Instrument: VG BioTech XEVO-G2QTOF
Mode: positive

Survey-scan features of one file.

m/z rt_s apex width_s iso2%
117.033 188 1.3e2 4 -
145.029 199 5.0e1 5 -
303.050 234 2.8e3 5 -
137.022 234 9.4e1 5 -
201.055 235 1.0e2 2 -
154.025 235 4.7e1 3 -
165.016 235 1.1e2 3 -
173.063 235 5.6e1 3 -
305.052 235 1.9e2 4 -
229.046 235 1.8e2 5 -
153.020 235 1.2e2 3 -
305.065 235 3.8e1 2 -
287.055 245 2.1e3 4 -
153.015 245 1.3e2 3 -
121.027 247 1.1e2 7 -
165.018 247 1.0e2 4 -
153.022 248 8.3e1 2 -
121.029 251 1.6e2 4 -
147.047 251 9.0e1 2 -
153.026 251 6.3e1 3 -
287.055 251 3.7e3 5 3
153.016 252 2.6e2 3 -
593.280 276 6.6e1 2 -
123.079 277 1.2e2 3 -
265.160 277 1.2e2 2 -
173.097 277 9.3e1 3 -
590.279 277 1.8e3 3 -
591.276 277 6.4e2 3 -
169.086 277 2.6e2 3 -
422.219 277 4.6e1 3 -
171.081 278 1.4e2 3 -
592.292 279 1.7e2 5 -
133.099 291 4.7e1 4 -
135.115 292 3.5e2 4 -
107.085 292 1.3e2 4 -
109.100 292 3.5e2 3 -
193.158 292 2.0e2 4 -
175.146 292 1.8e2 3 -
281.153 299 7.2e1 3 -
606.276 299 4.8e2 3 -
169.086 299 2.6e2 3 -
438.194 300 5.5e2 3 -
737.339 304 4.3e2 2 -
738.316 306 6.7e1 2 -
739.343 306 1.3e2 3 -
265.157 315 1.9e2 3 -
422.198 315 1.0e3 3 -
211.109 316 8.0e1 3 -
181.104 316 5.2e1 3 -
738.335 323 2.8e3 3 11
737.329 323 1.1e3 2 -
217.084 323 3.0e2 3 -
592.278 324 4.9e1 7 -
449.244 330 1.1e2 4 -
485.262 331 2.9e2 3 -
565.211 331 7.0e1 3 -
547.198 331 6.0e1 4 -
169.086 332 1.3e3 4 -
123.081 332 2.6e2 6 -
449.227 332 1.9e2 2 -
125.060 332 1.0e2 4 -
151.076 332 4.5e1 8 -
281.152 332 4.4e1 11 -
583.223 333 9.4e2 7 -
125.097 333 1.5e2 8 -
431.216 333 1.3e2 8 -
549.209 348 3.0e2 6 -
169.086 349 2.0e3 7 -
567.226 349 1.9e3 6 -
169.084 350 1.9e3 7 -
469.259 350 1.1e3 6 -
123.080 352 4.5e2 10 -
123.080 363 3.7e1 4 -
169.085 374 4.0e2 5 -
435.257 374 2.4e2 4 -
471.276 374 1.5e2 5 -
123.081 377 5.1e1 5 -
435.244 392 6.5e1 9 -
469.257 413 3.0e3 5 -
169.086 413 1.4e3 5 -
301.180 413 5.6e2 3 -
263.140 415 1.6e2 7 -
125.096 415 8.5e1 5 -
123.079 415 1.7e2 4 -
415.220 415 5.4e1 4 -
239.138 415 5.1e1 8 -
389.219 415 3.8e1 5 -
518.321 511 7.6e1 3 -
184.073 513 2.5e2 4 -
337.267 545 1.6e2 2 -
338.274 545 6.5e1 2 -
478.299 546 8.7e1 2 -
184.071 560 1.4e2 32 -
520.344 560 1.8e2 3 -
184.074 591 1.2e2 4 -
496.347 592 1.2e2 2 -
607.292 683 1.5e4 2 12
547.265 683 2.2e3 4 -
433.233 684 6.9e1 3 -
462.239 684 1.8e2 4 -
142.122 707 2.0e2 5 -
108.903 732 7.4e1 5 -
149.930 739 2.0e2 20 -
108.904 741 8.5e1 5 -
147.930 745 1.6e2 8 -
106.903 745 4.1e1 5 -
106.907 750 7.0e1 8 -
106.903 756 5.7e1 2 -
142.122 764 2.3e2 5 -
141.958 803 6.7e1 7 -
97.965 809 9.7e1 6 -
97.971 820 1.2e2 3 -
97.967 822 1.4e2 24 -
141.956 825 1.5e2 4 -
141.959 829 9.3e1 3 -
97.968 837 1.5e2 4 -
141.954 846 4.1e1 4 -
97.969 848 1.7e2 2 -
141.959 850 6.5e1 2 -
141.960 863 4.2e1 3 -
97.968 863 1.2e2 6 -
97.971 873 5.7e1 5 -
141.960 875 7.6e1 4 -
97.967 878 8.8e1 11 -
97.969 881 6.1e1 5 -
141.955 886 8.7e1 5 -
97.970 889 5.6e1 3 -
97.965 891 1.1e2 2 -
141.958 891 1.1e2 3 -
97.969 895 9.9e1 2 -
